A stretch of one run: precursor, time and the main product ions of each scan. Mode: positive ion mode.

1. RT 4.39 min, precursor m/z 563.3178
peak_list <- data.frame(mass_to_charge = c(546.3859, 545.3975, 544.4330, 528.3308, 527.2610, 519.4154, 505.2641, 503.2168, 501.4158, 489.4819, 486.4871, 475.4152, 465.0948, 463.4342, 433.2250, 390.3352, 389.1544, 346.8545),
  rel_int = c(53, 100, 11, 27, 22, 10, 24, 41, 13, 10, 10, 13, 16, 12, 39, 10, 13, 12))

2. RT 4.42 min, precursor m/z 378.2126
peak_list <- data.frame(mass_to_charge = c(361.2365, 360.2859, 343.1563, 248.2197, 231.0482, 157.1472, 155.1204, 142.1350, 141.1493, 138.9301, 123.1205, 115.0287, 113.1229, 111.0983, 101.1369, 99.0385, 97.0915, 95.0682),
  rel_int = c(79, 100, 50, 53, 36, 45, 16, 24, 42, 22, 33, 50, 50, 27, 34, 83, 43, 17))

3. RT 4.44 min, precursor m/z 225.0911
peak_list <- data.frame(mass_to_charge = c(207.1472, 206.1229, 197.1120, 193.1727, 189.1483, 183.1299, 179.1040, 167.2165, 166.0566, 165.0779, 153.1308, 143.0962, 139.1676, 137.1696, 123.0729, 121.1520, 115.0533, 109.0955),
  rel_int = c(100, 4, 98, 3, 12, 11, 26, 11, 3, 46, 3, 4, 3, 8, 8, 3, 3, 5))

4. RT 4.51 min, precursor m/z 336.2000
peak_list <- data.frame(mass_to_charge = c(318.2106, 169.0834, 123.0812, 115.0758, 111.9195, 101.0598, 97.9641, 97.0642),
  rel_int = c(98, 47, 74, 71, 46, 100, 51, 72))

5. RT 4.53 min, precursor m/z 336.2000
peak_list <- data.frame(mass_to_charge = c(319.1647, 318.1551, 301.2834, 300.1914, 290.2318, 285.0647, 278.1768, 276.2308, 248.1971, 243.2463, 222.1664, 170.8919, 161.8908, 123.1091, 114.9991, 101.1091, 99.0838, 97.1242),
  rel_int = c(47, 100, 11, 5, 10, 7, 11, 8, 7, 10, 12, 5, 5, 8, 10, 10, 12, 14))

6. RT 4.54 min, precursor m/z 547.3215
peak_list <- data.frame(mass_to_charge = c(539.0226, 530.3844, 529.4432, 528.6417, 512.3392, 511.1707, 503.3054, 501.4409, 489.1880, 487.1873, 485.2661, 473.3243, 459.4636, 442.9792, 427.1753, 417.2624, 376.9957, 357.2965),
  rel_int = c(10, 79, 100, 21, 23, 14, 14, 10, 24, 28, 14, 11, 15, 10, 9, 41, 10, 17))

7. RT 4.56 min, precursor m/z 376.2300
peak_list <- data.frame(mass_to_charge = c(359.0999, 358.1684, 341.1180, 316.0816, 313.1979, 300.9922, 246.1293, 228.9795, 171.1148, 169.1586, 157.0103, 141.1204, 123.0756, 115.1263, 113.0206, 111.0886, 99.0131, 97.0308),
  rel_int = c(100, 25, 29, 9, 8, 5, 4, 4, 6, 7, 44, 5, 4, 10, 10, 8, 29, 10))

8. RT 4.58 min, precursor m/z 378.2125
peak_list <- data.frame(mass_to_charge = c(361.2016, 360.2105, 343.1519, 320.0537, 248.2803, 231.1394, 171.0910, 156.9468, 142.1124, 141.1757, 123.1545, 115.0564, 113.0496, 111.0559, 109.1241, 101.1266, 99.0577, 97.0435),
  rel_int = c(100, 95, 23, 16, 27, 21, 14, 31, 14, 37, 24, 52, 43, 37, 24, 29, 64, 44))

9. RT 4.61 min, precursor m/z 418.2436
peak_list <- data.frame(mass_to_charge = c(402.2480, 401.2842, 384.2406, 383.2779, 377.1876, 375.3769, 373.3701, 361.2262, 359.2189, 331.3593, 319.2513, 293.1582, 289.2376, 243.1937, 235.2507, 191.2337, 127.1502, 123.1074),
  rel_int = c(59, 100, 14, 14, 16, 7, 10, 14, 30, 10, 10, 8, 9, 6, 12, 8, 6, 10))

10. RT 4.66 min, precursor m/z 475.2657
peak_list <- data.frame(mass_to_charge = c(459.2689, 458.3377, 457.2910, 441.2789, 425.2889, 416.1914, 401.1227, 399.2991, 346.2432, 232.0319, 215.1825, 181.2075, 157.0659, 137.1295, 123.0718, 113.0299, 111.0722, 99.1249),
  rel_int = c(100, 15, 5, 22, 4, 5, 4, 6, 12, 5, 4, 4, 9, 4, 9, 8, 5, 5))

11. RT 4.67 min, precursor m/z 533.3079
peak_list <- data.frame(mass_to_charge = c(527.7510, 525.4036, 524.7642, 521.8096, 516.4034, 515.2914, 498.3932, 488.7358, 487.4601, 475.2645, 473.4881, 457.2666, 445.3160, 435.1937, 433.3294, 403.1992, 343.2090, 253.0213),
  rel_int = c(10, 10, 56, 11, 69, 100, 30, 10, 12, 38, 46, 10, 19, 14, 10, 42, 13, 10))

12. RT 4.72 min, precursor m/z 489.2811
peak_list <- data.frame(mass_to_charge = c(480.8545, 472.3336, 471.2701, 454.3059, 453.3247, 445.3129, 444.3267, 443.4150, 431.2498, 429.3167, 427.3676, 413.3823, 412.2440, 411.2656, 401.3266, 359.3093, 283.1385, 123.0794),
  rel_int = c(56, 49, 100, 7, 9, 7, 7, 10, 18, 21, 6, 6, 6, 6, 14, 9, 8, 6))

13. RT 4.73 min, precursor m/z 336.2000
peak_list <- data.frame(mass_to_charge = c(319.2288, 318.2255, 301.1069, 300.3477, 292.2826, 291.2784, 290.2373, 278.1750, 277.1674, 276.1977, 248.2275, 222.2068, 173.1690, 164.1846, 123.0598, 115.1359, 111.1015, 97.0431),
  rel_int = c(36, 100, 8, 10, 6, 5, 12, 6, 5, 11, 11, 14, 6, 5, 8, 10, 6, 14))

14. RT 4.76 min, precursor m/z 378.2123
peak_list <- data.frame(mass_to_charge = c(361.1727, 360.2518, 343.2848, 318.2396, 248.0589, 231.1930, 157.0122, 141.0509, 131.0663, 125.0663, 123.1030, 115.0659, 111.0625, 101.0551, 99.0754, 97.1307, 95.0593, 85.1223),
  rel_int = c(100, 100, 13, 14, 41, 18, 37, 31, 10, 10, 37, 52, 23, 29, 60, 46, 25, 10))

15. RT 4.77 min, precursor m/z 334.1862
peak_list <- data.frame(mass_to_charge = c(317.2341, 316.2581, 299.1952, 274.1788, 271.2340, 215.2439, 171.0933, 169.1363, 157.1249, 149.0563, 141.0767, 123.0710, 115.0883, 113.1404, 111.1488, 109.0956, 99.0166, 97.1183),
  rel_int = c(100, 61, 11, 25, 10, 9, 41, 31, 33, 29, 11, 29, 21, 31, 12, 18, 35, 40))

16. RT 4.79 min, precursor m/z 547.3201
peak_list <- data.frame(mass_to_charge = c(538.5277, 530.3289, 529.4313, 528.6925, 512.2691, 511.3990, 503.2904, 501.2902, 489.3719, 487.2593, 471.2655, 459.3238, 447.3739, 433.0492, 417.3041, 359.3104, 303.1949, 265.1198),
  rel_int = c(17, 65, 100, 15, 24, 18, 14, 14, 22, 25, 9, 14, 9, 10, 27, 7, 8, 7))

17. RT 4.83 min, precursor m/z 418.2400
peak_list <- data.frame(mass_to_charge = c(401.2237, 400.2455, 383.0043, 373.2136, 367.1761, 358.1962, 355.2712, 341.2044, 288.2797, 245.1572, 171.1092, 169.1290, 167.1240, 157.0354, 113.1333, 111.0736, 109.0769, 99.0925),
  rel_int = c(100, 24, 26, 7, 3, 7, 9, 13, 3, 3, 4, 5, 5, 6, 8, 6, 3, 13))

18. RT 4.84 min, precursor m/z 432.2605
peak_list <- data.frame(mass_to_charge = c(415.2792, 414.4647, 397.2635, 381.3321, 357.1299, 355.3265, 302.3552, 171.1561, 169.1240, 167.0600, 157.0259, 127.1483, 125.1336, 123.1409, 113.0381, 111.0750, 99.0459, 97.0964),
  rel_int = c(100, 11, 9, 5, 3, 5, 5, 4, 3, 3, 3, 3, 3, 4, 5, 3, 4, 3))

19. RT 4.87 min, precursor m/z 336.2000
peak_list <- data.frame(mass_to_charge = c(319.1609, 318.2056, 301.2074, 300.3286, 294.2316, 285.2598, 278.2349, 276.1478, 248.2878, 215.1629, 208.0687, 206.1794, 157.0788, 123.0734, 115.0842, 113.1125, 101.1160, 99.1323),
  rel_int = c(40, 100, 7, 12, 5, 6, 10, 14, 7, 6, 8, 5, 6, 10, 8, 8, 11, 6))

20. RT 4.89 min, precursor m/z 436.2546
peak_list <- data.frame(mass_to_charge = c(419.2019, 418.3727, 417.4218, 401.2698, 400.2391, 385.2478, 378.3399, 377.2101, 376.2482, 373.4047, 306.1937, 157.0947, 141.1000, 137.1743, 113.0666, 101.0700, 99.0899, 97.0540),
  rel_int = c(91, 100, 33, 45, 13, 13, 12, 14, 24, 18, 22, 46, 17, 14, 28, 20, 54, 23))

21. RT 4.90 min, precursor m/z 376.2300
peak_list <- data.frame(mass_to_charge = c(359.1595, 358.3010, 341.0716, 331.1867, 316.2825, 301.1358, 299.1890, 246.2119, 169.1001, 157.0466, 125.1019, 123.0360, 115.0171, 113.0683, 111.0711, 109.1396, 101.1321, 99.0469),
  rel_int = c(100, 27, 50, 8, 8, 6, 8, 5, 7, 56, 6, 7, 7, 13, 8, 5, 7, 34))

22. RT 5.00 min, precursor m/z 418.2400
peak_list <- data.frame(mass_to_charge = c(401.2097, 400.3089, 383.3010, 382.3966, 372.9809, 367.2763, 358.3101, 343.2320, 341.2967, 288.2296, 169.0506, 157.1777, 141.1164, 139.0639, 123.1350, 113.0995, 109.1294, 97.1146),
  rel_int = c(100, 25, 18, 6, 10, 5, 7, 5, 17, 4, 6, 11, 5, 4, 8, 8, 5, 6))

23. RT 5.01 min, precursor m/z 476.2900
peak_list <- data.frame(mass_to_charge = c(459.2859, 458.4133, 457.4558, 441.2252, 425.3058, 420.3899, 416.2514, 413.2815, 399.2188, 346.1336, 329.2127, 215.0110, 181.1628, 157.0227, 123.0550, 113.0553, 111.0998, 99.0576),
  rel_int = c(100, 18, 7, 19, 5, 5, 5, 4, 10, 12, 6, 5, 4, 7, 9, 9, 5, 6))

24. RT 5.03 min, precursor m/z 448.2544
peak_list <- data.frame(mass_to_charge = c(448.2539, 431.1947, 430.2607, 413.0708, 403.2691, 371.1968, 318.1712, 204.1797, 169.0325, 157.0635, 141.0795, 123.0914, 114.9924, 113.0523, 111.0385, 109.1082, 99.0516, 97.1333),
  rel_int = c(56, 100, 37, 31, 14, 10, 34, 10, 24, 12, 12, 17, 19, 13, 11, 15, 18, 11))

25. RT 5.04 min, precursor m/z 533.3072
peak_list <- data.frame(mass_to_charge = c(527.3984, 524.9073, 522.1469, 516.4070, 515.3501, 498.0652, 489.2527, 487.4257, 475.0714, 473.3181, 456.3764, 445.3027, 435.2907, 433.3276, 403.3248, 363.2785, 343.3086, 123.1298),
  rel_int = c(7, 61, 6, 50, 100, 35, 11, 10, 23, 44, 10, 13, 6, 7, 28, 8, 9, 9))

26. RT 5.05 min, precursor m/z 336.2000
peak_list <- data.frame(mass_to_charge = c(326.8504, 318.2087, 271.9697, 248.2113, 222.1479, 218.1538, 204.1389, 190.9503, 164.1073, 151.9903, 143.0405, 123.0803, 121.0883, 115.0753, 97.0643),
  rel_int = c(39, 100, 40, 41, 66, 60, 49, 36, 58, 37, 36, 61, 41, 52, 86))

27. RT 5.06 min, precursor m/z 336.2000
peak_list <- data.frame(mass_to_charge = c(319.2173, 318.2426, 301.2397, 300.3456, 294.2599, 291.2023, 285.1689, 278.1946, 276.2340, 248.2315, 236.1600, 222.2294, 185.1477, 137.1440, 123.0621, 114.9169, 101.0552, 99.1037),
  rel_int = c(44, 100, 12, 14, 8, 7, 6, 10, 8, 15, 6, 9, 7, 6, 13, 9, 9, 8))

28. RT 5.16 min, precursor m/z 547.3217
peak_list <- data.frame(mass_to_charge = c(538.9109, 538.0864, 530.3315, 529.4160, 528.5577, 515.3611, 512.3074, 511.3818, 503.3750, 501.3603, 489.1003, 487.1730, 459.1913, 447.3333, 433.3751, 417.3090, 415.3598, 303.2187),
  rel_int = c(8, 8, 67, 100, 13, 6, 22, 14, 7, 13, 19, 22, 14, 7, 7, 28, 7, 7))

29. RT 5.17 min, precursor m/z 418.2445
peak_list <- data.frame(mass_to_charge = c(402.1866, 401.2712, 384.1908, 383.3258, 377.2819, 375.3509, 373.3065, 363.1841, 361.1876, 359.2123, 357.3157, 342.6524, 331.2092, 319.2779, 289.2051, 275.1958, 149.1811, 123.1244),
  rel_int = c(38, 100, 7, 13, 9, 7, 11, 8, 12, 24, 9, 6, 12, 6, 9, 6, 5, 6))

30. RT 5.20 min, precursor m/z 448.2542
peak_list <- data.frame(mass_to_charge = c(431.1778, 430.3530, 413.1866, 403.2332, 371.2404, 318.2543, 204.1092, 169.0327, 157.0043, 141.1104, 127.0922, 123.0432, 115.0356, 113.0060, 110.9904, 109.0328, 99.0481, 97.1002),
  rel_int = c(100, 36, 35, 12, 9, 24, 9, 25, 12, 11, 9, 13, 15, 11, 8, 10, 19, 10))

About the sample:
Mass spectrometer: LTQ Velos ETD
Sample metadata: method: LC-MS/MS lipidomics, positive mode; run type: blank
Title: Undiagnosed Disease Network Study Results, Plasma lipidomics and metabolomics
